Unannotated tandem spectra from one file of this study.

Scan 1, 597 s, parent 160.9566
124.9795[17.61], 132.9815[0.64], 160.9567[100.00]
